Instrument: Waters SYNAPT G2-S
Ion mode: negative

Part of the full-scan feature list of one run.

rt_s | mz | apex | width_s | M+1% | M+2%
805 | 818.541 | 8.4e2 | 7 | - | -
805 | 846.557 | 7.6e2 | 8 | - | -
805 | 816.530 | 6.5e2 | 12 | - | -
806 | 931.513 | 3.7e3 | 6 | 45 | -
806 | 881.514 | 3.5e3 | 9 | 57 | -
806 | 640.194 | 3.4e3 | 5 | 49 | -
806 | 901.539 | 3.2e3 | 6 | 37 | -
806 | 256.846 | 2.8e3 | 4 | - | -
806 | 664.194 | 1.8e3 | 3 | - | -
806 | 933.526 | 1.6e3 | 6 | 53 | -
806 | 807.500 | 1.6e3 | 7 | - | -
806 | 967.533 | 1.6e3 | 5 | 56 | -
806 | 981.515 | 1.3e3 | 6 | - | -
806 | 875.487 | 1.2e3 | 6 | - | -
806 | 922.486 | 1.2e3 | 4 | 90 | -
806 | 947.507 | 1.1e3 | 6 | 69 | -
806 | 855.498 | 1.1e3 | 6 | - | -
806 | 965.516 | 1.0e3 | 6 | - | -
806 | 437.266 | 1.0e3 | 11 | - | -
806 | 963.506 | 6.6e2 | 5 | - | -
806 | 818.515 | 6.3e2 | 6 | - | -
806 | 769.499 | 6.0e2 | 7 | - | -
806 | 874.498 | 5.4e2 | 8 | - | -
806 | 580.361 | 5.0e2 | 8 | - | -
807 | 880.661 | 4.1e3 | 5 | - | -
807 | 911.559 | 4.1e3 | 6 | 40 | 13
807 | 828.570 | 3.6e3 | 8 | 37 | -
807 | 850.557 | 3.5e3 | 8 | 60 | -
807 | 1025.462 | 3.0e3 | 5 | 63 | 31
807 | 588.328 | 2.8e3 | 7 | 32 | -
807 | 770.568 | 2.7e3 | 11 | 51 | -
807 | 194.906 | 2.4e3 | 8 | - | -
807 | 281.248 | 2.4e3 | 8 | - | -
807 | 450.262 | 2.3e3 | 7 | - | -
807 | 871.530 | 1.7e3 | 7 | 63 | 54
807 | 808.509 | 1.7e3 | 14 | 43 | -
807 | 687.543 | 1.6e3 | 7 | 56 | -
807 | 327.233 | 1.6e3 | 7 | - | -
807 | 774.527 | 1.6e3 | 6 | - | -
807 | 558.235 | 1.5e3 | 6 | - | -
